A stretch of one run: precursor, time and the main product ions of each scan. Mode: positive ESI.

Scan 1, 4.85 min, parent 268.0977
mz:184.1130 int:26
mz:185.1157 int:3
mz:212.1084 int:13
mz:213.1129 int:2
mz:240.1047 int:1
mz:268.0981 int:100

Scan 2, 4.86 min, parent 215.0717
mz:84.9963 int:4
mz:121.0197 int:8
mz:156.0794 int:4
mz:158.9271 int:4
mz:159.0601 int:8
mz:163.0312 int:4
mz:168.0723 int:6
mz:184.1123 int:41
mz:185.1172 int:13
mz:190.0512 int:7
mz:195.0564 int:5
mz:200.1581 int:4
mz:204.0646 int:61
mz:204.2522 int:4
mz:206.0725 int:22
mz:212.1107 int:37
mz:213.0661 int:5
mz:215.0720 int:100

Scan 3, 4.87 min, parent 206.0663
mz:84.9959 int:14
mz:103.0179 int:15
mz:115.0523 int:15
mz:121.0633 int:14
mz:132.9986 int:11
mz:145.0647 int:13
mz:150.0627 int:17
mz:160.9943 int:10
mz:162.9912 int:9
mz:184.1104 int:39
mz:190.2162 int:16
mz:193.0365 int:14
mz:196.1096 int:15
mz:204.0630 int:100

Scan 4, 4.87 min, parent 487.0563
mz:184.1121 int:10
mz:212.1113 int:7
mz:258.0832 int:10
mz:268.0977 int:56
mz:269.1002 int:9
mz:276.0906 int:15
mz:294.1006 int:12
mz:298.0775 int:9
mz:314.0882 int:22
mz:316.0820 int:10
mz:319.1053 int:9
mz:328.1028 int:27
mz:333.1149 int:35
mz:333.3378 int:5
mz:334.0991 int:13
mz:342.1180 int:100
mz:388.1013 int:6
mz:487.0585 int:24

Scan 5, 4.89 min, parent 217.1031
mz:121.0207 int:6
mz:151.0678 int:4
mz:158.9586 int:5
mz:184.1169 int:16
mz:185.1136 int:8
mz:190.0487 int:20
mz:191.2354 int:6
mz:193.0024 int:4
mz:194.8011 int:5
mz:204.0290 int:4
mz:204.0637 int:32
mz:206.0630 int:6
mz:206.2423 int:8
mz:211.1372 int:6
mz:212.1144 int:12
mz:215.0719 int:100
mz:215.1485 int:7
mz:217.1068 int:64

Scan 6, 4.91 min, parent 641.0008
mz:209.1374 int:79
mz:232.8871 int:64
mz:257.9356 int:100
mz:281.0216 int:61
mz:302.9585 int:70
mz:317.9979 int:100
mz:330.9264 int:61
mz:348.8436 int:67
mz:351.8277 int:76
mz:406.9586 int:70
mz:418.1099 int:76
mz:504.0514 int:67
mz:554.8382 int:61
mz:565.8607 int:61
mz:576.9562 int:76
mz:582.0104 int:76
mz:602.0372 int:70
mz:613.0553 int:61

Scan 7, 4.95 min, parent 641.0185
mz:179.0062 int:44
mz:200.8751 int:65
mz:238.1002 int:64
mz:246.8933 int:53
mz:322.9856 int:40
mz:336.1350 int:49
mz:353.0939 int:42
mz:389.0270 int:44
mz:390.0966 int:45
mz:437.1705 int:55
mz:453.3693 int:44
mz:552.6113 int:47
mz:567.8243 int:47
mz:577.0066 int:40
mz:578.9642 int:44
mz:582.0121 int:100
mz:596.9885 int:42
mz:620.0186 int:65

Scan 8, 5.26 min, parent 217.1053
mz:81.0655 int:7
mz:119.0025 int:4
mz:125.0586 int:3
mz:152.9725 int:9
mz:175.9098 int:4
mz:178.0021 int:4
mz:190.9966 int:4
mz:193.0044 int:4
mz:195.9943 int:3
mz:198.0305 int:5
mz:217.1048 int:100

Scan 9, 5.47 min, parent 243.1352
mz:116.9819 int:8
mz:131.0623 int:9
mz:186.9239 int:8
mz:213.0802 int:6
mz:243.1379 int:100

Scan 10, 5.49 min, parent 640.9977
mz:123.0432 int:25
mz:146.0134 int:22
mz:227.1290 int:20
mz:234.8864 int:19
mz:246.8415 int:29
mz:249.0710 int:23
mz:254.9845 int:25
mz:272.0551 int:22
mz:298.9024 int:17
mz:308.0415 int:26
mz:334.9475 int:17
mz:341.0096 int:18
mz:393.9711 int:18
mz:488.8741 int:18
mz:524.3861 int:20
mz:627.0052 int:18
mz:637.9979 int:18
mz:640.9992 int:100

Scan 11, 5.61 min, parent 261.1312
mz:132.9794 int:7
mz:160.0885 int:8
mz:177.0109 int:6
mz:203.1219 int:10
mz:219.0903 int:11
mz:244.1210 int:7
mz:255.0230 int:7
mz:261.1319 int:100

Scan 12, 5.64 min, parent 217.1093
mz:84.9531 int:11
mz:144.9727 int:7
mz:149.0111 int:6
mz:167.0206 int:9
mz:170.9064 int:5
mz:181.0533 int:9
mz:193.0829 int:6
mz:193.9894 int:6
mz:197.0855 int:6
mz:217.1066 int:100

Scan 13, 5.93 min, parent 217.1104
mz:135.9655 int:40
mz:146.9949 int:36
mz:149.0121 int:43
mz:149.1328 int:43
mz:151.9827 int:55
mz:158.0346 int:47
mz:192.0147 int:100

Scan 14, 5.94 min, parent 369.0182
mz:131.0738 int:54
mz:181.0891 int:61
mz:184.0707 int:56
mz:234.9122 int:61
mz:241.0398 int:51
mz:242.9478 int:80
mz:266.9366 int:51
mz:289.9807 int:51
mz:296.1176 int:83
mz:344.9034 int:63
mz:344.9400 int:61
mz:347.7007 int:98
mz:347.9758 int:54
mz:349.0141 int:100
mz:353.4384 int:66
mz:355.1671 int:54
mz:358.0128 int:61
mz:367.1297 int:56

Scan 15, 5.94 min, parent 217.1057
mz:84.9622 int:9
mz:149.1083 int:5
mz:184.0193 int:8
mz:187.9966 int:6
mz:194.9618 int:8
mz:211.0124 int:14
mz:217.1076 int:100

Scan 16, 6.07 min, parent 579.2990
mz:116.9199 int:8
mz:196.8567 int:7
mz:250.9003 int:8
mz:301.1439 int:100
mz:302.1493 int:27
mz:303.1503 int:22
mz:315.1078 int:9
mz:322.8163 int:11
mz:324.9653 int:8
mz:326.0222 int:10
mz:337.1147 int:7
mz:413.0042 int:7
mz:472.4861 int:7
mz:482.9905 int:8
mz:517.0180 int:8
mz:530.0754 int:7
mz:541.9040 int:9
mz:576.8578 int:13

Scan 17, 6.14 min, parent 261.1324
mz:135.9701 int:7
mz:177.0516 int:5
mz:194.9420 int:6
mz:215.9696 int:11
mz:219.0198 int:5
mz:224.0752 int:10
mz:232.9107 int:7
mz:235.9625 int:7
mz:238.0020 int:5
mz:242.0281 int:9
mz:252.0575 int:4
mz:261.1317 int:100

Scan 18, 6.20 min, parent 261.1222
mz:112.9912 int:44
mz:137.0264 int:59
mz:157.9993 int:85
mz:167.0009 int:74
mz:190.9556 int:56
mz:194.9644 int:62
mz:203.0186 int:92
mz:240.0950 int:64
mz:244.9284 int:100
mz:259.1129 int:54

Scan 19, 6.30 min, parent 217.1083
mz:95.0580 int:6
mz:97.9907 int:8
mz:134.9311 int:6
mz:138.8811 int:5
mz:140.9955 int:7
mz:151.9383 int:12
mz:151.9802 int:6
mz:164.0867 int:8
mz:171.9838 int:7
mz:194.0983 int:6
mz:194.1143 int:9
mz:198.9455 int:7
mz:203.1058 int:18
mz:215.2294 int:7
mz:217.1057 int:100

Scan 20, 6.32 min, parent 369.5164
mz:128.9440 int:43
mz:134.9982 int:38
mz:229.9436 int:49
mz:247.9292 int:91
mz:270.9238 int:42
mz:297.9958 int:48
mz:301.2241 int:48
mz:328.9944 int:52
mz:337.9970 int:42
mz:338.6864 int:40
mz:343.1460 int:45
mz:344.8756 int:46
mz:347.1372 int:45
mz:348.0058 int:51
mz:349.0000 int:100
mz:350.0033 int:52
mz:367.2005 int:49
mz:367.2592 int:42

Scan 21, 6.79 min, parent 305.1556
mz:84.9604 int:6
mz:168.9053 int:6
mz:187.0454 int:10
mz:218.9684 int:5
mz:247.1853 int:7
mz:285.9207 int:10
mz:305.1573 int:100

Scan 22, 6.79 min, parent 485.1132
mz:136.9305 int:7
mz:138.1017 int:8
mz:172.0547 int:7
mz:199.0652 int:6
mz:227.0431 int:5
mz:258.0298 int:9
mz:293.9846 int:6
mz:300.0661 int:6
mz:308.9917 int:5
mz:361.0512 int:7
mz:373.1001 int:5
mz:420.8803 int:6
mz:421.0919 int:7
mz:427.1935 int:7
mz:447.3373 int:5
mz:462.0291 int:9
mz:463.9961 int:7
mz:485.1112 int:100

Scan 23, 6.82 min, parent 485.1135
mz:188.9864 int:4
mz:225.0271 int:4
mz:225.0607 int:3
mz:227.0446 int:6
mz:252.0356 int:6
mz:273.0571 int:4
mz:344.9612 int:5
mz:371.6837 int:5
mz:383.0969 int:4
mz:385.2243 int:5
mz:387.1400 int:4
mz:416.9099 int:4
mz:425.1730 int:8
mz:427.0067 int:6
mz:447.0259 int:4
mz:462.9561 int:4
mz:482.1634 int:5
mz:485.1135 int:100

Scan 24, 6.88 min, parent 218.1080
mz:135.9375 int:12
mz:171.9767 int:18
mz:176.9608 int:16
mz:186.9558 int:18
mz:193.9335 int:23
mz:195.0069 int:29
mz:212.9900 int:12
mz:215.8120 int:15
mz:218.1081 int:100

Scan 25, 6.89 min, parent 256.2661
mz:83.0819 int:8
mz:88.0754 int:8
mz:130.1218 int:12
mz:143.0378 int:9
mz:149.9420 int:7
mz:174.9703 int:7
mz:179.1095 int:5
mz:183.0546 int:7
mz:183.1640 int:7
mz:205.0238 int:5
mz:234.0715 int:7
mz:239.1522 int:6
mz:240.1775 int:15
mz:256.2626 int:100

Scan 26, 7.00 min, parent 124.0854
mz:117.9688 int:5
mz:124.0870 int:100

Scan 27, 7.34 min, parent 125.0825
mz:83.0600 int:59
mz:84.9580 int:93
mz:120.9788 int:39
mz:125.0863 int:100

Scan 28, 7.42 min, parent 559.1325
mz:173.0809 int:4
mz:217.1109 int:4
mz:218.9841 int:4
mz:225.0478 int:7
mz:243.0249 int:4
mz:267.1224 int:4
mz:299.0669 int:5
mz:301.0645 int:5
mz:304.1745 int:4
mz:345.0343 int:5
mz:358.0639 int:4
mz:373.0912 int:9
mz:395.9864 int:4
mz:477.0940 int:4
mz:518.0465 int:4
mz:519.9926 int:4
mz:523.3676 int:4
mz:559.1331 int:100

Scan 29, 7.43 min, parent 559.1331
mz:96.9182 int:3
mz:217.1148 int:3
mz:223.0677 int:6
mz:227.9917 int:3
mz:301.0559 int:3
mz:331.1921 int:4
mz:332.3019 int:3
mz:356.0648 int:4
mz:357.0687 int:4
mz:360.0423 int:4
mz:371.0984 int:3
mz:373.0655 int:3
mz:374.0858 int:3
mz:504.2874 int:4
mz:527.3412 int:3
mz:536.0958 int:3
mz:554.9275 int:4
mz:559.1302 int:100

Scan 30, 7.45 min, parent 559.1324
mz:133.9759 int:4
mz:225.0414 int:5
mz:225.0690 int:4
mz:226.0376 int:6
mz:239.1216 int:5
mz:277.7195 int:4
mz:299.0750 int:4
mz:302.0731 int:4
mz:312.0495 int:4
mz:332.9799 int:5
mz:355.0708 int:7
mz:365.1068 int:5
mz:371.1043 int:6
mz:372.1004 int:5
mz:373.1019 int:5
mz:546.2115 int:8
mz:557.3765 int:5
mz:559.1349 int:100

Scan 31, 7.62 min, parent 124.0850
mz:83.0597 int:4
mz:115.9648 int:3
mz:124.0862 int:100

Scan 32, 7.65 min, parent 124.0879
mz:107.0607 int:3
mz:124.0865 int:100

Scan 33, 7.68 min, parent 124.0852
mz:81.0680 int:4
mz:83.0636 int:3
mz:115.9416 int:3
mz:124.0874 int:100

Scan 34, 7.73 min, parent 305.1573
mz:98.1162 int:10
mz:133.9309 int:6
mz:193.9731 int:6
mz:203.0117 int:12
mz:244.8998 int:12
mz:261.0403 int:9
mz:262.9628 int:10
mz:303.1418 int:15
mz:303.1988 int:7
mz:305.1572 int:100

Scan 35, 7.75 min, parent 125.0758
mz:102.9547 int:53
mz:115.9636 int:100

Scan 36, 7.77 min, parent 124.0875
mz:108.0924 int:4
mz:124.0875 int:100

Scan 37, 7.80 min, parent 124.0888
mz:83.0557 int:3
mz:97.0759 int:2
mz:124.0873 int:100

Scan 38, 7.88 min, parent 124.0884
mz:83.0644 int:4
mz:84.0478 int:3
mz:108.0720 int:2
mz:112.0066 int:4
mz:124.0873 int:100

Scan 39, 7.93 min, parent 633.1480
mz:173.1342 int:9
mz:193.0341 int:6
mz:225.0420 int:9
mz:329.1592 int:6
mz:339.2426 int:8
mz:355.0651 int:6
mz:357.0653 int:8
mz:372.0462 int:8
mz:375.0775 int:7
mz:417.1076 int:6
mz:428.8532 int:6
mz:465.0655 int:7
mz:522.0126 int:7
mz:552.2446 int:9
mz:572.5084 int:6
mz:619.1221 int:6
mz:630.4785 int:8
mz:633.1545 int:100

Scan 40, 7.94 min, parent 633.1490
mz:167.0553 int:6
mz:227.0390 int:5
mz:227.1282 int:2
mz:260.1645 int:3
mz:284.0349 int:6
mz:302.0452 int:3
mz:342.7509 int:2
mz:349.1882 int:2
mz:371.1169 int:5
mz:372.1085 int:4
mz:373.1027 int:12
mz:450.1086 int:3
mz:477.7192 int:2
mz:558.9421 int:4
mz:608.9011 int:2
mz:630.9471 int:2
mz:631.4310 int:3
mz:633.1520 int:100

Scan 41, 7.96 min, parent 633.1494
mz:118.9718 int:2
mz:167.0580 int:2
mz:184.8906 int:2
mz:223.0665 int:3
mz:227.0423 int:3
mz:284.8325 int:2
mz:287.0067 int:4
mz:288.0193 int:2
mz:298.0820 int:4
mz:301.0592 int:3
mz:343.1900 int:2
mz:356.0663 int:2
mz:357.0731 int:4
mz:361.0265 int:4
mz:373.0974 int:5
mz:386.9758 int:3
mz:447.1364 int:2
mz:633.1514 int:100

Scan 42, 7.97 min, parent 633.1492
mz:173.0854 int:3
mz:223.0543 int:2
mz:241.0860 int:2
mz:266.9953 int:2
mz:295.1910 int:2
mz:299.0581 int:2
mz:356.0737 int:2
mz:357.0601 int:4
mz:358.2714 int:3
mz:371.0981 int:2
mz:372.0918 int:3
mz:373.0864 int:4
mz:446.1333 int:3
mz:450.1151 int:2
mz:542.9785 int:2
mz:570.9323 int:2
mz:631.4620 int:2
mz:633.1523 int:100

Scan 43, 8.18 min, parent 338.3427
mz:83.0845 int:8
mz:111.1167 int:12
mz:125.0955 int:5
mz:138.9091 int:7
mz:163.1500 int:5
mz:184.1746 int:4
mz:184.8888 int:6
mz:215.1416 int:7
mz:225.1326 int:7
mz:226.2114 int:5
mz:240.2328 int:7
mz:252.0728 int:4
mz:254.2626 int:7
mz:270.2792 int:7
mz:321.3157 int:13
mz:322.3147 int:10
mz:338.3443 int:100

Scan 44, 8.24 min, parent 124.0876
mz:83.0605 int:2
mz:101.0002 int:2
mz:124.0869 int:100

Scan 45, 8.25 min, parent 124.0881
mz:123.0912 int:11
mz:123.9705 int:1
mz:124.0339 int:2
mz:124.0566 int:1
mz:124.0874 int:100

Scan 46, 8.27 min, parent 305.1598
mz:164.9073 int:5
mz:167.9920 int:6
mz:218.8646 int:7
mz:220.8992 int:6
mz:262.8629 int:5
mz:289.1392 int:5
mz:303.1397 int:7
mz:305.1563 int:100

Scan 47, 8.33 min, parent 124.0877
mz:83.0593 int:2
mz:84.0443 int:2
mz:107.0613 int:4
mz:124.0874 int:100

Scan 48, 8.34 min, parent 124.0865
mz:107.0594 int:2
mz:124.0871 int:100

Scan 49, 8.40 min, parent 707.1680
mz:75.0456 int:4
mz:167.0627 int:3
mz:217.1298 int:3
mz:241.1489 int:4
mz:287.0057 int:3
mz:346.8111 int:3
mz:357.0666 int:5
mz:361.0598 int:3
mz:371.1003 int:7
mz:372.1058 int:3
mz:429.1039 int:3
mz:445.1432 int:3
mz:446.7042 int:4
mz:460.0993 int:3
mz:584.7122 int:4
mz:644.0012 int:6
mz:683.0398 int:3
mz:707.1708 int:100

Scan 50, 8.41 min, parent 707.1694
mz:184.8929 int:3
mz:190.9012 int:5
mz:219.1487 int:2
mz:223.0739 int:2
mz:225.0423 int:3
mz:247.0076 int:3
mz:301.0590 int:3
mz:357.0561 int:3
mz:359.0312 int:4
mz:373.0905 int:3
mz:432.1072 int:2
mz:446.1200 int:3
mz:446.9773 int:2
mz:448.1239 int:3
mz:460.7993 int:2
mz:660.5482 int:2
mz:663.1758 int:2
mz:707.1689 int:100

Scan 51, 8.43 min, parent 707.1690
mz:224.0626 int:2
mz:225.0414 int:2
mz:226.0414 int:3
mz:271.1306 int:2
mz:278.9787 int:2
mz:292.9986 int:2
mz:342.7796 int:2
mz:361.0258 int:4
mz:371.0904 int:3
mz:373.1057 int:2
mz:384.9568 int:2
mz:431.0866 int:4
mz:508.1459 int:2
mz:543.2095 int:2
mz:546.1907 int:2
mz:566.5860 int:3
mz:661.4774 int:2
mz:707.1681 int:100

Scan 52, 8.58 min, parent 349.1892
mz:347.1246 int:32
mz:347.1643 int:100

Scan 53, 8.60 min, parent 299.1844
mz:93.0677 int:6
mz:158.9364 int:8
mz:219.8575 int:6
mz:227.1177 int:6
mz:235.8964 int:14
mz:299.1871 int:100

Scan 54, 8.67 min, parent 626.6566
mz:190.9025 int:14
mz:243.9433 int:5
mz:245.9379 int:8
mz:246.9176 int:5
mz:288.9572 int:6
mz:290.8278 int:5
mz:292.9340 int:6
mz:415.9856 int:6
mz:541.0054 int:11
mz:542.0089 int:7
mz:622.0261 int:7
mz:623.0308 int:100
mz:624.0358 int:43
mz:625.0391 int:6

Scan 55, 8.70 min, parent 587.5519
mz:80.9463 int:52
mz:175.0616 int:52
mz:185.0858 int:72
mz:216.9282 int:50
mz:231.9331 int:57
mz:243.9372 int:65
mz:248.8559 int:60
mz:253.1201 int:95
mz:284.8128 int:95
mz:288.8395 int:55
mz:291.0859 int:65
mz:310.8046 int:80
mz:340.7696 int:55
mz:380.0428 int:78
mz:386.2849 int:52
mz:482.7148 int:50
mz:505.6798 int:65
mz:586.0409 int:100

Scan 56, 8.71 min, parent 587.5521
mz:82.9459 int:6
mz:177.0895 int:5
mz:190.8999 int:11
mz:225.0559 int:4
mz:344.9201 int:4
mz:349.1257 int:4
mz:354.7951 int:4
mz:385.7701 int:3
mz:416.7779 int:3
mz:424.7318 int:5
mz:438.9958 int:4
mz:475.9937 int:4
mz:515.7028 int:3
mz:539.7556 int:3
mz:558.0206 int:5
mz:585.2725 int:3
mz:586.0293 int:5
mz:587.5505 int:100

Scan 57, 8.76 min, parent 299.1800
mz:80.9487 int:10
mz:151.0988 int:6
mz:178.9041 int:8
mz:180.0493 int:7
mz:184.8898 int:7
mz:232.0909 int:7
mz:255.1535 int:8
mz:299.1821 int:100

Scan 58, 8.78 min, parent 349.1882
mz:96.0835 int:5
mz:128.9543 int:7
mz:179.0812 int:7
mz:185.8894 int:4
mz:239.1226 int:5
mz:248.1223 int:4
mz:347.1685 int:11
mz:347.2510 int:11
mz:349.1839 int:100

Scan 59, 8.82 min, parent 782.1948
mz:132.1052 int:11
mz:207.0975 int:11
mz:261.0717 int:11
mz:274.9890 int:12
mz:301.0747 int:12
mz:373.0900 int:10
mz:386.2269 int:10
mz:443.7885 int:11
mz:449.2432 int:10
mz:468.6788 int:11
mz:485.3770 int:10
mz:552.6545 int:9
mz:570.6005 int:9
mz:576.8845 int:11
mz:592.1810 int:10
mz:777.5901 int:9
mz:780.2275 int:10
mz:782.1879 int:100

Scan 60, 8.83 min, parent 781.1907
mz:107.9675 int:4
mz:139.0437 int:4
mz:146.9402 int:3
mz:158.9859 int:6
mz:167.0632 int:5
mz:173.0682 int:4
mz:184.1159 int:4
mz:224.0605 int:4
mz:225.0452 int:6
mz:301.0643 int:4
mz:371.1060 int:5
mz:372.0979 int:8
mz:373.1129 int:5
mz:446.1343 int:6
mz:447.1150 int:5
mz:719.4349 int:4
mz:741.0964 int:4
mz:781.1881 int:100
